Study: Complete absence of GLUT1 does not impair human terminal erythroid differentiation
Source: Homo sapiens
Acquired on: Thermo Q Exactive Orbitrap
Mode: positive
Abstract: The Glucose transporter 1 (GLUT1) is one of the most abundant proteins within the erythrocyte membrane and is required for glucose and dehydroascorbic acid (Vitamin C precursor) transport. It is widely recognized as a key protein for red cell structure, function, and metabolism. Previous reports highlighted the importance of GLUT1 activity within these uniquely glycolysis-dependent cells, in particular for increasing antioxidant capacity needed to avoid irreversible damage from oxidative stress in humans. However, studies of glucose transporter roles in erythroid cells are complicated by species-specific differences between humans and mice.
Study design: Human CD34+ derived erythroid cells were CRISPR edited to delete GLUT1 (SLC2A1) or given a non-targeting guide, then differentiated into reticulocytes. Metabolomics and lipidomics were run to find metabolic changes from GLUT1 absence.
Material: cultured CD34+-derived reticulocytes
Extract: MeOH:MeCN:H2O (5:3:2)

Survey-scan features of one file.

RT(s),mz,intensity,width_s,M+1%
245,148.9533,4.4e4,8,-
245,199.0293,3.4e4,7,-
245,168.9194,3.6e4,16,-
245,286.8546,3.2e4,3,-
245,339.8599,2.6e4,3,-
245,311.4532,7.6e4,9,-
245,74.5314,4.1e4,8,-
245,244.9074,4.0e4,2,-
245,199.0010,3.3e4,2,-
245,318.9073,3.0e4,5,-
245,373.0980,2.4e4,3,-
246,610.1837,3.2e4,12,-
246,116.9767,3.0e4,12,-
246,140.0819,2.4e5,1,-
246,87.5064,1.1e5,6,-
246,413.2660,3.4e4,14,-
246,226.9545,3.3e4,2,-
246,267.8312,3.0e4,7,-
246,190.9931,6.6e4,12,-
246,263.8650,5.2e4,15,-
246,227.9826,5.1e4,12,-
246,197.9924,3.2e4,11,-
246,187.9600,3.2e4,13,-
246,224.8816,3.0e4,6,-
246,138.9644,2.6e4,2,-
246,97.0157,2.6e4,7,-
246,302.8963,2.4e4,3,-
247,251.9288,5.3e4,6,-
247,138.9720,3.6e4,10,-
247,296.8597,3.5e4,7,-
247,122.9643,1.2e5,3,-
247,313.9052,3.1e4,2,-
247,169.9975,3.1e4,6,-
247,83.5366,3.7e4,22,-
247,125.9567,3.1e4,5,-
247,135.9275,2.8e4,5,-
248,69.9946,1.8e5,8,-
248,526.9531,3.1e4,2,-
248,310.8553,3.0e4,5,-
248,238.9275,2.8e4,12,-
248,94.5464,2.2e4,3,-
248,276.8966,1.8e5,18,-
248,136.0618,1.4e5,24,-
248,363.7896,8.6e4,20,-
248,149.9666,5.3e4,13,-
248,177.0645,3.5e4,13,-
248,295.8964,3.0e4,12,-
248,304.8915,1.4e5,15,-
248,294.8627,8.7e4,13,-
248,100.9576,6.2e4,5,-
248,127.4574,2.8e4,2,-
248,256.8908,2.6e4,7,-
248,131.9671,2.1e4,25,-
249,184.9609,5.5e4,25,-
249,275.8886,2.1e4,21,-
249,208.9437,5.9e4,28,-
249,261.4909,4.7e4,10,-
249,129.9515,3.5e4,14,-
249,129.9542,2.8e4,23,-
249,153.9790,2.6e4,11,-
249,170.9731,2.5e4,12,-
249,239.9056,2.5e4,6,-
249,156.9660,1.7e5,26,-
249,345.8934,6.8e4,12,-
249,285.9170,2.3e4,17,-
249,138.9644,2.3e4,9,-
251,226.9544,3.6e4,10,-
251,227.1642,1.9e4,3,-
252,128.9710,6.3e4,28,-
252,274.9014,3.4e4,12,-
252,318.9074,2.4e4,3,-
252,191.9346,2.3e4,6,-
252,112.9767,2.3e4,6,-
252,239.1061,2.1e4,2,-
252,159.9619,6.2e4,28,-
253,66.4917,3.8e4,21,-
253,217.9492,2.3e4,7,-
253,203.9518,1.7e4,4,-
253,87.5064,8.8e4,5,-
253,129.1388,1.9e4,5,-
253,152.9725,1.6e4,2,-
253,117.9351,1.4e5,31,-
254,156.9825,3.0e4,19,-
254,201.0082,2.1e4,18,-
254,210.9327,2.9e4,13,-
254,286.8547,2.1e4,5,-
255,526.9535,2.8e4,15,-
255,108.5180,2.7e4,18,-
255,232.9800,2.7e4,12,-
255,158.0812,1.7e4,3,-
255,169.9974,1.4e4,2,-
255,127.4722,1.4e4,5,-
255,236.9385,9.4e4,26,-
255,462.1463,3.4e4,14,-
255,88.5039,2.2e4,3,-
255,226.0523,1.8e4,5,-
255,145.9297,9.7e4,26,-
255,114.9484,2.4e4,23,-
255,74.5314,2.1e4,6,-
256,234.9331,1.7e4,4,-
